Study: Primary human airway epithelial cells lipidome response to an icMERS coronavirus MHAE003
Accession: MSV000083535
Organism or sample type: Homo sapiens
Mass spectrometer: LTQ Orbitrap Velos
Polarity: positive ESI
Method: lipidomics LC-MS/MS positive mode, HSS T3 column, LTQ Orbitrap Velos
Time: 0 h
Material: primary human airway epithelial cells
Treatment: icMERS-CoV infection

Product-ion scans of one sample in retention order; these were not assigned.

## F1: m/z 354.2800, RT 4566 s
103.068 <999>
175.080 <649>
118.101 <343>
337.269 <319>
336.388 <131>
294.275 <27>

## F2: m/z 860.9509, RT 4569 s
860.952 <999>
300.326 <255>
356.389 <143>
296.331 <62>
842.941 <45>
352.393 <32>
282.316 <28>
328.358 <20>
338.378 <15>
184.073 <7>
272.295 <6>
324.362 <6>

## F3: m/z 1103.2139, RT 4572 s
1085.192 <999>
1044.076 <574>
1085.896 <425>
1086.815 <395>
1043.163 <369>
850.600 <254>
1101.562 <246>
1019.196 <235>
1027.334 <228>
1033.322 <223>
1094.620 <194>
1071.177 <193>
819.630 <182>
682.633 <179>
851.755 <155>
810.327 <154>
748.017 <151>
949.221 <148>
987.830 <145>
1005.355 <144>
782.945 <136>
761.047 <135>

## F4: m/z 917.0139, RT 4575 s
900.122 <999>
899.043 <865>
881.954 <97>
874.387 <68>
856.855 <67>
829.768 <60>
887.956 <58>
875.154 <56>
831.760 <51>
857.948 <48>
615.746 <42>
901.315 <41>
821.419 <39>
830.909 <38>
561.656 <36>
754.639 <34>
863.381 <33>
661.830 <33>
755.636 <32>
835.694 <30>
804.111 <30>
633.021 <27>

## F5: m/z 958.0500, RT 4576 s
646.721 <999>
941.050 <403>
958.050 <172>
352.393 <150>
650.717 <90>
632.705 <76>
350.377 <25>

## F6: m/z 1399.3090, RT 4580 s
1383.618 <999>
1383.010 <386>
736.919 <114>
1301.713 <110>
484.579 <100>
1384.229 <93>
1123.151 <89>
1009.277 <84>
609.641 <80>
756.844 <80>
1342.773 <75>
755.922 <73>
436.184 <65>
969.132 <64>
435.362 <64>
682.982 <64>
493.795 <63>
1135.410 <62>
531.808 <61>
824.391 <60>
1233.138 <60>
887.325 <59>

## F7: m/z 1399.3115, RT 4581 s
1382.498 <999>
755.861 <157>
818.021 <117>
699.798 <110>
1022.181 <87>
576.478 <83>
631.691 <77>
571.791 <66>
1286.384 <66>
681.812 <65>
399.433 <65>
611.664 <65>
415.451 <64>
531.600 <63>
491.682 <61>
1104.253 <61>
1232.392 <60>
319.353 <58>
1146.268 <57>
503.543 <57>
645.696 <54>
1164.234 <54>

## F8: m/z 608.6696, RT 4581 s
590.854 <999>
591.846 <464>
352.515 <264>
296.380 <198>

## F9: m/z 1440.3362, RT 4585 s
1423.870 <999>
1430.266 <440>
1422.685 <264>
1231.736 <262>
1349.875 <236>
1319.094 <234>
1385.686 <217>
1139.075 <213>
1424.746 <212>
1226.413 <207>
896.251 <198>
835.903 <198>
1339.522 <192>
1020.087 <189>
570.960 <185>
1096.999 <170>
551.698 <169>
1044.810 <168>
1409.504 <167>
928.912 <163>
1071.994 <156>
1279.405 <155>

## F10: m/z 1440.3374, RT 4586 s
889.190 <999>
1282.665 <941>
1422.783 <822>
837.650 <816>
1423.526 <807>
875.511 <718>
850.688 <621>
1379.029 <588>
804.057 <572>
1157.402 <560>
1330.598 <554>
833.372 <552>
1366.584 <531>
1185.888 <523>
583.640 <441>
1376.753 <440>
836.704 <435>
293.171 <434>
849.924 <432>
866.095 <430>
876.810 <387>
866.904 <381>

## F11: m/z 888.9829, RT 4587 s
888.983 <999>
356.389 <153>
300.326 <105>
328.357 <97>
870.973 <43>
352.393 <34>
272.295 <33>
296.331 <26>
324.362 <24>
338.378 <19>
282.316 <13>
310.346 <12>
268.300 <8>

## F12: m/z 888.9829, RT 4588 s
871.165 <999>
356.423 <686>
872.170 <392>
328.376 <343>
300.346 <286>
272.323 <80>
357.397 <56>
296.350 <51>
310.349 <42>

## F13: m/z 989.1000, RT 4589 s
972.195 <999>
971.334 <408>
970.432 <87>
930.075 <69>
953.187 <67>
930.844 <52>
929.085 <49>
356.678 <39>
954.263 <36>
707.716 <30>
605.599 <27>
893.914 <26>
892.305 <25>
646.827 <25>
981.097 <24>
944.490 <24>
868.001 <23>
931.474 <23>
943.031 <23>
396.025 <23>
911.161 <22>
947.110 <22>

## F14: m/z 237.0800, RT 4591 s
195.036 <999>
116.968 <364>
237.083 <118>
134.978 <40>

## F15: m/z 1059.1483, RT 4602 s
1042.281 <999>
1041.125 <130>
1029.399 <41>
1024.301 <34>
1043.026 <27>
1006.293 <24>
999.051 <20>

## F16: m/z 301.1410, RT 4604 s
283.248 <999>
244.093 <772>
240.276 <670>
284.257 <401>
245.223 <164>
258.221 <153>
259.198 <150>
255.275 <150>
229.217 <116>
242.198 <102>
171.080 <99>
202.053 <93>
266.282 <85>
173.182 <80>
177.179 <74>
135.169 <65>
198.988 <62>
236.208 <61>
163.092 <56>
235.173 <49>
185.211 <49>
153.965 <46>

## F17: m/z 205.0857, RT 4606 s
149.108 <999>
163.187 <822>
187.189 <622>
188.143 <444>
177.170 <345>
148.101 <178>
121.095 <153>
104.139 <147>
109.087 <135>
130.153 <99>
164.017 <68>
115.083 <41>
91.019 <40>
159.109 <30>
145.180 <30>
146.158 <23>

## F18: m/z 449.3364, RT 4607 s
431.442 <999>
389.425 <158>
433.315 <151>
391.383 <144>
403.443 <131>
291.301 <106>
289.335 <100>
407.440 <98>
337.358 <82>
309.337 <77>
290.300 <71>
406.689 <58>
364.271 <51>
390.476 <47>
365.696 <46>
405.450 <46>
351.397 <44>
377.394 <42>
141.128 <42>
388.439 <40>
379.408 <39>
153.088 <39>

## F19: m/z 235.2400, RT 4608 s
118.157 <999>
178.171 <131>
138.170 <129>
193.099 <76>
132.156 <55>
136.169 <34>
175.218 <32>
178.993 <22>
218.158 <21>

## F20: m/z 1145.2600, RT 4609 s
1127.433 <999>
892.741 <443>
1128.298 <202>
1086.294 <194>
910.440 <148>
923.689 <127>
504.609 <122>
1084.945 <119>
1090.296 <118>
1073.311 <113>
893.919 <108>
1083.466 <103>
641.721 <100>
653.841 <99>
1069.370 <97>
1088.473 <94>
674.422 <89>
778.614 <89>
906.992 <87>
719.767 <80>
1013.754 <80>
1089.293 <77>

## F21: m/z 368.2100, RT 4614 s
132.139 <999>
350.345 <131>
308.342 <52>
351.261 <46>
310.233 <28>
340.325 <28>
333.253 <22>

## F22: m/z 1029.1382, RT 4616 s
1012.243 <999>
1011.282 <849>
969.056 <278>
944.260 <226>
970.104 <209>
987.223 <190>
1010.553 <140>
761.621 <108>
993.517 <108>
970.958 <90>
940.373 <83>
984.741 <81>
994.233 <80>
658.772 <79>
777.253 <79>
995.037 <79>
758.956 <70>
978.949 <70>
639.684 <65>
671.824 <60>
990.379 <56>
988.469 <54>

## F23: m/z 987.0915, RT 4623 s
987.092 <999>
97.101 <55>
969.082 <36>
356.391 <32>
970.080 <32>
564.474 <31>
964.209 <29>
167.104 <29>
117.848 <26>
452.115 <26>
178.819 <25>
118.046 <25>
470.316 <24>

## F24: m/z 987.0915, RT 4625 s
970.280 <999>
969.206 <457>
950.997 <67>
674.900 <52>
889.047 <44>
952.378 <42>
646.998 <42>
944.064 <38>
945.299 <35>
891.983 <34>
875.300 <31>
211.223 <31>
957.314 <27>
971.091 <25>
814.981 <24>
929.322 <24>
687.969 <23>
675.914 <21>

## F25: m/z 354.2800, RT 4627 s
103.063 <999>
175.059 <663>
337.293 <347>
118.121 <318>
294.252 <27>

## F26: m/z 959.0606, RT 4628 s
959.061 <999>
646.722 <455>
647.725 <234>
941.048 <133>
942.053 <107>
352.393 <71>
650.712 <53>
943.047 <34>
648.738 <30>
632.708 <29>
519.613 <19>
651.715 <19>
666.751 <17>
770.525 <16>
338.379 <15>
394.398 <15>
356.392 <15>
842.303 <15>
207.866 <15>
276.164 <14>
623.518 <14>
666.845 <14>

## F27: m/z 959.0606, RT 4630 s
943.172 <999>
942.253 <741>
944.072 <568>
941.266 <403>
925.902 <254>
646.931 <138>
901.613 <130>
647.868 <113>
704.014 <100>
899.337 <97>
923.920 <84>
915.162 <77>
900.304 <63>
697.482 <61>
633.688 <60>
648.894 <59>
861.222 <52>
875.892 <50>
902.372 <49>
660.892 <48>
929.921 <48>
875.142 <44>

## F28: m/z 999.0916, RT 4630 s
97.102 <999>
255.322 <827>
688.215 <771>
446.475 <753>
344.272 <743>
517.901 <739>
524.072 <737>
607.165 <733>
418.941 <727>
536.292 <718>
138.911 <703>
161.085 <697>
594.293 <694>
227.798 <670>
284.979 <628>
164.141 <625>
106.927 <597>

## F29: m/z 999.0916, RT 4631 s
982.135 <999>
983.301 <461>
940.183 <456>
838.887 <210>
941.957 <157>
970.346 <137>
742.890 <119>
954.166 <117>
940.913 <113>
965.362 <102>
686.904 <91>
957.281 <91>
661.815 <90>
915.863 <87>
783.911 <85>
468.433 <79>
818.908 <76>
956.350 <76>
955.248 <74>
984.226 <74>
943.740 <73>
875.571 <73>

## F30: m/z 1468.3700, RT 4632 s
1451.759 <999>
1451.070 <499>
875.583 <463>
1369.591 <145>
1185.819 <144>
688.088 <124>
1295.358 <124>
861.265 <118>
643.897 <115>
1298.548 <115>
917.181 <113>
818.058 <109>
1433.661 <107>
805.005 <97>
1452.658 <93>
1411.024 <91>
421.391 <87>
1227.431 <84>
955.240 <80>
1342.477 <78>
1213.872 <78>
1079.366 <76>

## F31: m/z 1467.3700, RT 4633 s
1450.555 <999>
823.926 <205>
681.886 <135>
1022.200 <131>
381.431 <122>
930.229 <113>
818.128 <111>
627.888 <94>
667.872 <86>
822.180 <82>
483.668 <74>
441.749 <73>
1321.036 <71>
971.119 <70>
1306.344 <67>
864.036 <66>
1244.609 <66>
723.812 <66>
1066.136 <65>
564.021 <64>
1214.073 <64>
958.089 <64>

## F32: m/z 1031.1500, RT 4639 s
1014.293 <999>
1012.881 <539>
1013.611 <299>
971.130 <159>
992.955 <126>
957.271 <124>
774.859 <119>
983.715 <105>
947.089 <98>
510.802 <94>
996.304 <90>
985.256 <87>
719.396 <84>
973.377 <78>
889.198 <72>
687.870 <72>
841.033 <71>
551.692 <66>
828.232 <66>
944.823 <65>
918.278 <65>
636.971 <64>

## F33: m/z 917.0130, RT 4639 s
917.014 <999>
356.388 <238>
300.326 <122>
352.393 <53>
899.003 <39>
338.377 <27>
296.331 <25>
328.358 <12>
282.316 <11>
829.573 <6>

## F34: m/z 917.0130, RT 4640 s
356.417 <999>
899.188 <959>
900.173 <641>
300.309 <365>
357.412 <135>
338.393 <99>
829.693 <76>
328.355 <37>

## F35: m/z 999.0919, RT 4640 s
999.097 <999>
340.382 <27>
493.534 <27>
104.939 <25>
323.764 <24>
470.914 <24>
112.841 <24>
179.202 <23>
147.810 <21>

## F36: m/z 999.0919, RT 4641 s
981.166 <999>
982.282 <371>
939.260 <179>
964.314 <160>
969.070 <157>
941.087 <132>
914.593 <127>
925.789 <103>
939.946 <101>
853.105 <83>
963.459 <78>
952.868 <76>
916.569 <69>
841.976 <62>
606.978 <62>
955.233 <60>
913.877 <59>
912.644 <59>
632.627 <57>
853.817 <57>
941.858 <57>
366.815 <54>

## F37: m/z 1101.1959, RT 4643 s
1084.363 <999>
1083.257 <81>
1085.367 <45>
1041.741 <36>
1043.043 <35>
1016.509 <22>
1066.380 <22>

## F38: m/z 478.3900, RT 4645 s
419.852 <999>
322.914 <342>
360.838 <276>
304.904 <141>
102.127 <118>
418.856 <85>
263.900 <50>
167.993 <43>
437.853 <42>
109.101 <39>
453.729 <36>
454.237 <34>
197.079 <34>
270.238 <34>
306.110 <33>
288.941 <33>
106.925 <32>
178.854 <31>
374.176 <31>
260.813 <31>
115.157 <31>
261.896 <30>

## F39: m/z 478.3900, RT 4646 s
460.452 <999>
461.423 <634>
420.456 <287>
418.500 <213>
419.436 <197>
415.444 <167>
393.186 <147>
442.468 <128>
421.365 <120>
436.492 <112>
450.658 <93>
443.397 <86>
363.182 <81>
435.759 <75>
432.729 <72>
151.145 <65>
394.145 <64>
434.469 <62>
349.425 <57>
296.267 <53>
361.221 <52>
358.384 <51>

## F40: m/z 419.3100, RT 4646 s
360.839 <999>
149.023 <592>
359.832 <37>
378.853 <30>
229.896 <28>
109.101 <28>
192.978 <27>
184.982 <27>
343.121 <27>
140.106 <25>
380.231 <24>
200.882 <23>
124.024 <22>

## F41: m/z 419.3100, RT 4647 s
275.189 <999>
127.077 <577>
293.233 <336>
401.381 <302>
149.016 <134>
402.327 <96>
359.358 <94>
275.805 <54>
391.326 <49>
361.234 <37>
167.054 <34>
362.340 <30>
377.325 <30>
374.324 <29>
384.256 <29>
326.828 <27>
360.436 <26>
383.312 <26>
221.191 <24>
400.670 <22>
279.346 <22>

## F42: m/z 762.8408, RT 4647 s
184.073 <999>
356.388 <663>
185.077 <186>
762.848 <120>
186.078 <80>
338.378 <57>
125.000 <54>
100.112 <29>
506.564 <23>

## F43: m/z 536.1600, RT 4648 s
299.062 <999>
281.051 <489>
415.036 <462>
476.870 <438>
149.045 <383>
417.857 <249>
167.055 <151>
359.029 <147>
344.976 <141>
223.063 <100>
221.084 <96>
320.919 <82>
341.017 <74>
239.095 <63>
451.863 <60>
358.844 <58>
503.109 <56>
434.860 <44>
302.910 <43>
322.915 <42>
476.758 <39>
433.851 <29>

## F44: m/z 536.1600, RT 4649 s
519.170 <999>
503.168 <387>
281.067 <234>
476.039 <22>

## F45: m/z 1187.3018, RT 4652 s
1169.425 <999>
1102.175 <641>
1127.882 <513>
1129.243 <242>
930.831 <209>
1125.923 <190>
1045.324 <185>
961.307 <181>
1157.318 <178>
974.807 <178>
1070.090 <166>
1158.450 <155>
1170.396 <155>
1048.088 <152>
840.204 <137>
1136.327 <137>
704.128 <137>
1084.167 <125>
1100.447 <124>
1103.376 <123>
1019.316 <122>
609.195 <119>

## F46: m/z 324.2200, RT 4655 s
306.273 <999>
279.144 <970>
264.291 <867>
307.171 <172>
266.293 <161>
225.154 <148>
212.245 <144>
252.181 <143>
267.304 <126>
224.230 <123>
253.267 <118>
287.948 <111>
296.283 <109>
227.228 <93>
213.224 <92>
170.173 <85>
236.166 <76>
131.102 <73>
168.182 <68>
239.206 <67>
195.178 <64>
238.246 <62>

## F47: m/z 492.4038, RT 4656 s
447.394 <999>
474.510 <917>
475.452 <479>
434.447 <243>
432.470 <166>
446.457 <127>
435.287 <121>
407.328 <113>
457.540 <106>
456.484 <86>
433.473 <83>
420.319 <73>
450.345 <65>
483.764 <62>
371.254 <61>
429.437 <59>
416.337 <55>
460.534 <55>
473.558 <55>
342.319 <53>
380.384 <53>
295.351 <52>

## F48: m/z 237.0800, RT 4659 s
195.036 <999>
116.968 <359>
237.083 <120>
134.978 <41>

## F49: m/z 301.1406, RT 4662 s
283.198 <999>
244.273 <370>
284.156 <327>
259.201 <301>
241.160 <257>
245.104 <206>
267.248 <153>
255.265 <143>
217.204 <132>
256.149 <131>
268.292 <105>
216.034 <104>
188.042 <99>
243.120 <88>
189.105 <72>
144.123 <70>
173.190 <70>
273.161 <69>
153.202 <65>
191.218 <65>
197.177 <57>
265.324 <55>

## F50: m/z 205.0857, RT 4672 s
163.116 <999>
149.144 <977>
187.222 <914>
164.026 <325>
147.147 <255>
148.147 <189>
135.139 <176>
121.100 <147>
162.058 <114>
145.154 <109>
128.136 <65>
125.166 <29>
133.053 <29>
159.155 <28>
83.112 <23>

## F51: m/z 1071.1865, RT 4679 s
1054.407 <999>
1053.477 <896>
1011.184 <330>
1052.618 <177>
1025.537 <131>
701.622 <114>
909.758 <113>
1036.500 <113>
986.974 <108>
946.099 <93>
738.528 <89>
511.249 <88>
800.140 <80>
627.026 <76>
613.793 <75>
980.388 <75>
1011.980 <73>
936.088 <72>
1013.056 <71>
1023.351 <70>
901.237 <64>
563.869 <63>

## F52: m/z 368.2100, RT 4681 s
132.110 <999>
350.298 <178>
351.235 <94>
349.415 <45>
308.303 <41>
309.742 <38>
333.353 <27>
310.371 <23>

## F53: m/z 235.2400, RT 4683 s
118.100 <999>
138.074 <166>
178.159 <140>
193.019 <104>
217.160 <77>
175.090 <58>
218.231 <37>
136.140 <31>

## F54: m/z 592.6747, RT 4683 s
592.675 <999>
591.664 <574>
592.475 <9>
592.386 <7>
592.301 <7>
592.504 <7>
592.865 <7>
592.426 <6>
591.950 <6>
592.906 <6>
592.952 <6>
592.168 <5>
592.080 <5>

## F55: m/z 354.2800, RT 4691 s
103.097 <999>
175.172 <562>
337.309 <300>
118.145 <235>
294.350 <28>

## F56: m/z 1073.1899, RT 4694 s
1056.411 <999>
1055.503 <995>
988.088 <695>
1013.904 <314>
772.755 <233>
950.335 <216>
988.856 <202>
1031.079 <198>
1043.921 <172>
1042.937 <171>
1015.003 <170>
1015.757 <154>
746.657 <153>
1013.229 <145>
504.205 <139>
833.785 <139>
944.917 <133>
609.692 <127>
744.883 <126>
1029.398 <122>
967.976 <121>
818.278 <120>

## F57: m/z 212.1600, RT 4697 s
140.154 <999>
154.113 <971>
155.133 <833>
153.145 <729>
152.028 <630>
194.176 <496>
126.047 <460>
139.174 <361>
195.207 <290>
170.167 <287>
113.097 <281>
114.149 <178>
184.156 <165>
116.085 <137>
156.084 <95>
108.123 <94>
110.124 <70>
122.096 <58>
127.098 <52>
142.143 <50>
108.891 <38>
72.092 <38>

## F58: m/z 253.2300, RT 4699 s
181.201 <999>
235.250 <868>
196.247 <765>
236.228 <567>
138.119 <507>
180.225 <488>
139.098 <271>
153.165 <253>
154.162 <213>
178.200 <185>
210.857 <164>
193.217 <47>
114.156 <42>
182.161 <37>
236.970 <28>
113.123 <26>
155.192 <21>

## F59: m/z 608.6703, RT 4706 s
590.841 <999>
591.832 <350>
352.483 <262>
296.416 <208>

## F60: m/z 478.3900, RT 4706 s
419.852 <999>
322.915 <321>
360.839 <225>
304.904 <148>
418.856 <122>
102.128 <115>
478.390 <102>
263.898 <46>
337.273 <40>
167.993 <35>
109.101 <34>
394.851 <27>
281.918 <25>
110.105 <24>
95.093 <24>
341.115 <22>
133.114 <22>
203.093 <21>

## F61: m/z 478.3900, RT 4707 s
460.473 <999>
461.461 <787>
433.436 <479>
420.296 <405>
418.404 <213>
459.752 <187>
419.273 <166>
393.283 <119>
421.210 <104>
443.323 <86>
437.243 <84>
417.373 <82>
469.553 <75>
357.341 <73>
349.351 <73>
434.313 <71>
468.745 <70>
442.215 <69>
377.178 <63>
293.065 <60>
436.074 <57>
402.465 <56>

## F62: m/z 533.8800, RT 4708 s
515.517 <999>
516.449 <977>
517.431 <628>
475.209 <423>
473.466 <367>
474.319 <256>
449.403 <214>
491.300 <207>
476.415 <182>
448.692 <164>
499.564 <112>
415.753 <110>
497.580 <100>
458.956 <91>
490.483 <87>
346.345 <82>
487.595 <81>
347.369 <80>
498.654 <72>
393.343 <70>
330.379 <63>
445.323 <56>

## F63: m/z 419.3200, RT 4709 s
360.838 <999>
149.023 <321>
109.101 <37>
335.831 <31>
378.849 <29>
359.839 <25>
123.117 <22>
95.085 <20>
